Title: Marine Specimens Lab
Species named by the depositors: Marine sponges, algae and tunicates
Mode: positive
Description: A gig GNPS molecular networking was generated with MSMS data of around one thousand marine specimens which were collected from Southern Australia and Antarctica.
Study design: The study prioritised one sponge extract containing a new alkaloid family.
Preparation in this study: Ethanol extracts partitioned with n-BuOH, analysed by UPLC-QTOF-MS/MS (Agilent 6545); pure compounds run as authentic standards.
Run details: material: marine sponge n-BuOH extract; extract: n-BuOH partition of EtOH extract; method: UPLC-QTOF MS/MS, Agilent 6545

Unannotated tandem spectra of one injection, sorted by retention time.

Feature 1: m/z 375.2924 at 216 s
over 50%: 93.022 95.038 121.050
15 to 50%: 55.013 57.029 67.010 69.026 79.008 81.026 85.019 91.009 105.020 107.035 109.051 119.036 133.049 161.079
up to 15%: 64.995

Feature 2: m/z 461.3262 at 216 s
over 50%: 415.231
15 to 50%: 123.065 416.235
up to 15%: 69.030 122.989 135.028 138.982 178.044 193.019 205.066 317.157 341.189 360.182 375.161 399.272 416.279 417.232 433.205

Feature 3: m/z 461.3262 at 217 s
over 50%: 415.231
15 to 50%: 317.150 416.234
up to 15%: 67.010 119.039 135.025 152.996 169.039 208.971 211.971 245.089 307.088 343.185 359.178 387.234 397.212 398.219 445.204

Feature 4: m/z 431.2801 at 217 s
over 50%: 122.991 124.970
15 to 50%: 137.082 176.068 199.093 301.167 416.228
up to 15%: 80.987 123.992 205.065 279.110 303.174 357.195 415.242

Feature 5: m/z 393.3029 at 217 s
over 50%: 81.024 93.022 95.037 107.039
15 to 50%: 55.014 67.011 69.027 83.040 97.015 97.054 109.051 111.030 119.036 121.054 123.066 137.042 149.043 149.079

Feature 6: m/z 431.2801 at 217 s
over 50%: 122.992 301.160 359.198
15 to 50%: 64.934 79.976 107.038 124.971 361.253 415.232
up to 15%: 106.999 205.072 259.099 303.185 342.191 345.873 413.221

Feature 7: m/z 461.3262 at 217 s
over 50%: 415.230
15 to 50%: 81.022 137.077 220.060 333.113
up to 15%: 95.038 147.070 149.040 260.113 261.152 319.168 320.175 397.218 400.269 415.142 416.231 416.269 416.742

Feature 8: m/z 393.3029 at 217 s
over 50%: 69.026 81.023 93.022 95.039 107.036 109.052 121.050 135.065
15 to 50%: 55.014 57.028 67.011 68.990 79.010 105.020 110.052 119.034 123.065 133.049

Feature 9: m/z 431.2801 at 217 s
over 50%: 122.989
15 to 50%: 55.015 81.023 92.982 98.981 112.033 120.995 123.995 277.068 302.167 369.242 415.227
up to 15%: 301.154 303.178 358.185 387.239 397.224

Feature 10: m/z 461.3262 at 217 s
over 50%: 317.155 415.229
15 to 50%: 70.021 92.982 95.037 122.995 136.995 138.929 145.048 147.068 152.994 177.072 222.983 319.168 323.177 343.176 416.232 417.245

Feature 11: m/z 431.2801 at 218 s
over 50%: 79.977 122.992 124.970 161.039 301.159
15 to 50%: 106.999 123.964 137.977 207.050 222.102 260.057 358.155 415.231
up to 15%: 137.015 144.993 232.077 302.162 416.367

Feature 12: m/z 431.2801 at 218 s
over 50%: 95.040 108.006 122.989 124.970 125.978 301.162
15 to 50%: 93.009 181.035 195.042 203.025 205.061 238.101 303.141 343.179 413.217 415.156 415.254 416.229

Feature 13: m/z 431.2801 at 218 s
over 50%: 122.993 301.156
15 to 50%: 71.038 124.971 205.071 229.107 343.165 395.194
up to 15%: 58.028 95.038 149.044 161.008 301.691 302.169 413.214 415.236

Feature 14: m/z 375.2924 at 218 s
over 50%: 81.026 93.023 95.039 107.038
15 to 50%: 57.030 69.027 91.008 105.021 109.053 111.032 119.037 121.050 133.050 145.051 147.065 159.070 173.075 175.096

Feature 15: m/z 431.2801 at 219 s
over 50%: 122.990 124.969 229.097 301.157
15 to 50%: 56.010 137.981 221.055 343.168
up to 15%: 97.017 123.045 245.089 303.162 341.183 344.173 413.222

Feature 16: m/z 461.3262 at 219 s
over 50%: 415.234
15 to 50%: 122.987 416.234
up to 15%: 136.992 173.074 222.090 260.110 275.051 311.785 317.150 318.155 339.155 343.194 353.230 358.183 403.223 415.502 417.236

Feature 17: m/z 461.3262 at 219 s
over 50%: 415.232
15 to 50%: 147.064 416.235
up to 15%: 69.025 93.023 124.968 135.064 149.036 173.078 178.083 183.013 184.015 259.109 342.196 353.223 398.212 399.288 417.259

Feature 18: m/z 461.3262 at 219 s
over 50%: 415.232
15 to 50%: 105.016 397.218 416.232
up to 15%: 55.010 69.029 111.032 119.035 122.988 137.973 235.996 343.169 354.227 371.192 399.267 415.812 417.234 443.232

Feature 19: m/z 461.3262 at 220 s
over 50%: 415.230 416.236
15 to 50%: 122.990 138.987 317.169 318.148 319.170 387.236 398.216 417.225
up to 15%: 119.032 120.011 187.092 200.960 341.206 342.167 397.223 417.318

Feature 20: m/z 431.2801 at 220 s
over 50%: 122.991
15 to 50%: 95.037 121.012 124.971 207.012 301.152
up to 15%: 137.980 205.064 258.187 301.934 302.167 345.173 371.238 413.213 415.240

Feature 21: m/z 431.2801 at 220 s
over 50%: 122.990 123.996 301.159
15 to 50%: 79.975 106.986 111.029 124.967 124.994 137.981 153.977 205.066 302.157 341.176
up to 15%: 93.019 109.001 125.043 175.094 369.226

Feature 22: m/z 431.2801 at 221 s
over 50%: 122.989 369.217
15 to 50%: 55.010 79.982 93.020 123.990 124.967 124.994 190.019 203.049 301.156 388.232 416.221
up to 15%: 125.075 147.129 229.109 343.177 344.158

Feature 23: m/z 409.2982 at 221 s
over 50%: 55.013 67.011 69.027 81.024 93.023 95.039 111.031
15 to 50%: 53.000 79.009 83.038 97.018 105.020 107.037 109.015 109.050 111.068 121.051 145.046

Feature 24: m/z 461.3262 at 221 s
over 50%: 107.039 415.232 416.247
15 to 50%: 92.983 95.037 105.020 121.047 122.988 138.978 190.073 200.976 246.114 319.167 326.188 345.186 373.126 397.231 417.224

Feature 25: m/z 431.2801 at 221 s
over 50%: 122.990
15 to 50%: 67.010 123.994 124.975 301.161 302.162
up to 15%: 94.997 95.970 109.008 126.977 245.121 346.154 353.212

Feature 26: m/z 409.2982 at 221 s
over 50%: 69.026 81.024 95.037
15 to 50%: 54.977 55.014 56.993 67.011 79.009 91.007 93.021 96.042 105.021 107.037 109.051 111.031 112.035
up to 15%: 97.051 149.075

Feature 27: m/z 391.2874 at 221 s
over 50%: 81.023 93.023 95.037 109.052 121.049
15 to 50%: 55.014 67.011 68.992 69.027 83.039 85.019 91.006 97.055 105.020 107.036 123.065 133.050 161.081

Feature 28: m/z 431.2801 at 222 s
over 50%: 124.969
15 to 50%: 122.993 162.043 301.161 302.162 359.167
up to 15%: 59.019 78.970 109.010 132.045 176.053 189.034 229.101 385.316 415.234

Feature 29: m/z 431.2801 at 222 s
over 50%: 122.991
15 to 50%: 123.993 124.969 301.160 343.166
up to 15%: 110.047 123.114 137.080 163.949 188.095 229.100 300.164 389.240 415.230

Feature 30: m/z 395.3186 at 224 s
over 50%: 69.027 95.038 109.052
15 to 50%: 55.015 57.029 67.011 81.025 83.040 93.023 97.052 107.039 111.030 119.037 121.052 123.065 149.078
up to 15%: 97.017 122.055

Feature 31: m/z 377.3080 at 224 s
over 50%: 67.011 69.027 81.025 93.023 95.039 107.037 109.053
15 to 50%: 55.014 56.992 83.040 97.054 105.021 108.038 119.035 121.051 135.063 137.081 147.063

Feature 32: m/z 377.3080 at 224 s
over 50%: 81.024 95.038 107.036
15 to 50%: 55.014 57.030 67.011 69.027 83.040 93.023 109.051 119.035 121.052 122.055 123.066 135.064 149.081
up to 15%: 94.026 133.049

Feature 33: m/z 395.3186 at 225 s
over 50%: 55.015 69.027 81.024 95.039 109.052 121.051
15 to 50%: 57.029 67.010 93.022 97.052 107.037 111.032 123.067 135.027 135.066 137.082 149.081 191.129

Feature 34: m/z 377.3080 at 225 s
over 50%: 81.024 93.023 95.038 107.037 109.051
15 to 50%: 55.014 57.028 67.012 69.026 79.009 83.039 105.021 111.029 119.034 121.049 123.066 135.066 149.079

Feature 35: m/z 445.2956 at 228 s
over 50%: 122.991
15 to 50%: 57.031 68.989 138.985 139.990 205.065 301.165 305.152
up to 15%: 81.022 93.992 123.994 133.051 151.025 191.129 303.169 315.179 343.165 427.219

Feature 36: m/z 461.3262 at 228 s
over 50%: 81.025 123.994 174.084 317.155 318.153 415.227 416.236
15 to 50%: 122.989 136.013 137.078 138.981 177.038 195.039 277.086 279.098 341.195 369.216 399.274

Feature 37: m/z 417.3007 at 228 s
over 50%: 67.013 217.963
15 to 50%: 54.974 96.007 109.985 121.048 137.088 150.050 163.094 185.080 209.066 302.139 344.215
up to 15%: 161.082 174.093 211.085 253.992 377.205

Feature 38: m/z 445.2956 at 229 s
over 50%: 122.990
15 to 50%: 81.022 98.019 138.983 301.162 302.167
up to 15%: 86.049 121.010 133.054 139.991 143.031 181.010 190.989 205.067 298.077 303.172 303.186 307.096

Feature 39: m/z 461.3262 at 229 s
over 50%: 317.153 415.231
15 to 50%: 78.969 122.991 138.984 139.984 191.047 221.066 259.105 318.162 387.232 387.247
up to 15%: 86.046 95.970 144.998 147.999 415.269 416.232

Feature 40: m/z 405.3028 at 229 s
over 50%: 55.013 93.022 105.022 109.052 121.052
15 to 50%: 67.011 69.026 81.025 91.007 95.038 107.037 119.036 123.068 135.065 147.063 159.062 161.078 187.092

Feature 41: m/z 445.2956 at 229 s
over 50%: 122.990 138.983 301.160
15 to 50%: 189.069 237.094
up to 15%: 66.972 92.986 123.068 123.998 139.022 154.974 181.001 206.062 294.121 295.094 302.163 373.127

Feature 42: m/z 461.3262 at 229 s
over 50%: 122.992 317.151
15 to 50%: 138.984 415.239
up to 15%: 59.031 95.034 123.993 154.954 158.041 177.036 191.047 216.088 243.153 318.160 353.221 370.233 399.267 416.232

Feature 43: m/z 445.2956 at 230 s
over 50%: 122.990 301.159
15 to 50%: 138.984 205.063 302.157
up to 15%: 56.901 81.026 95.038 140.016 217.107 343.173 344.167

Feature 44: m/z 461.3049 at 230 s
over 50%: 122.990 317.158 318.157
15 to 50%: 87.973 97.052 138.967 221.055 259.114 279.094 317.120 321.037 387.237 415.239 416.237 443.259
up to 15%: 139.019 209.091 218.998

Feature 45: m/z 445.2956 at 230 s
over 50%: 122.992
15 to 50%: 67.009 301.163 303.178
up to 15%: 123.991 134.057 138.983 205.075 302.050 302.173 302.320

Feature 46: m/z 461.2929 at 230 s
over 50%: 122.990 138.983 317.157 415.233
15 to 50%: 123.993 150.014 215.085 241.097 279.153 318.159 319.166 325.161 359.155 387.233 416.230
up to 15%: 109.056 121.018 210.062

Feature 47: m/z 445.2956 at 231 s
over 50%: 122.992 301.157
15 to 50%: 107.036 123.995 138.985 295.101 302.164 303.172 381.253 386.219
up to 15%: 93.990 137.973 139.987 147.064 176.065 205.067 315.183 359.206

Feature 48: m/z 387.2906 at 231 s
over 50%: 57.028 69.027 81.026 95.040 107.037 133.048 135.026 147.063
15 to 50%: 67.011 91.005 92.009 93.026 105.022 123.066 158.060 159.063 160.061 187.091

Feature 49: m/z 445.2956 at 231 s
over 50%: 122.991 138.985
up to 15%: 67.982 81.025 93.022 130.923 192.090 217.067 221.059 301.152 302.164 303.172 305.117 344.173 357.183

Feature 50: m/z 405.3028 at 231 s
over 50%: 93.024 95.040 107.037
15 to 50%: 55.013 67.011 69.028 79.010 81.024 83.002 91.006 105.023 109.051 119.035 121.050 131.037 147.065 149.044 161.079

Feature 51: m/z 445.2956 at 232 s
over 50%: 122.991 138.985
up to 15%: 81.022 93.990 134.061 193.026 195.010 206.067 211.041 213.890 223.065 245.132 301.164 303.172 357.184

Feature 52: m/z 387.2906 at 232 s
over 50%: 81.024 95.037 105.021 107.037 135.027
15 to 50%: 67.014 83.003 117.022 119.035 121.055 129.017 131.036 157.049 159.062 160.071 173.081 199.091 201.112

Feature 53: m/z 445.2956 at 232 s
over 50%: 122.992 138.985
15 to 50%: 301.160
up to 15%: 84.983 95.035 121.015 123.992 258.126 302.164 303.181 430.207

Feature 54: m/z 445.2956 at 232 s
over 50%: 122.990 138.985
15 to 50%: 123.994 301.166
up to 15%: 78.974 95.036 109.982 123.018 137.079 139.991 302.156

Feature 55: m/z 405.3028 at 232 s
over 50%: 79.009 93.022 107.036 111.030 119.036 121.049
15 to 50%: 55.014 81.024 91.006 95.038 97.052 105.020 109.053 121.013 133.050 147.065 159.059 161.077

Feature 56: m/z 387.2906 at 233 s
over 50%: 55.015 81.023 95.038 107.037 159.062
15 to 50%: 54.977 69.027 79.009 83.003 91.005 105.020 109.053 119.035 133.048 143.027 145.048 173.079 299.176

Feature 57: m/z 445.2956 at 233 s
over 50%: 122.992 138.984
15 to 50%: 301.164
up to 15%: 69.025 81.023 93.988 95.036 108.003 119.036 123.992 139.994 151.018 151.988 205.064 303.170

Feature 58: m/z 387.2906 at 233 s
over 50%: 69.028 93.023 95.036 105.019 107.036 119.036 145.047
15 to 50%: 81.025 85.017 112.027 117.018 123.068 131.035 134.049 159.061 173.077 186.084 234.080

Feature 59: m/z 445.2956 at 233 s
over 50%: 122.991 138.984
up to 15%: 81.023 121.014 123.997 139.990 177.068 193.021 259.144 284.148 301.162 343.172 345.192

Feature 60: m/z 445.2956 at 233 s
over 50%: 122.990 138.985
15 to 50%: 301.158
up to 15%: 57.027 69.026 78.972 83.041 109.976 139.985 140.986 257.127 283.144 284.148 297.133 301.128 302.161 303.175 343.166
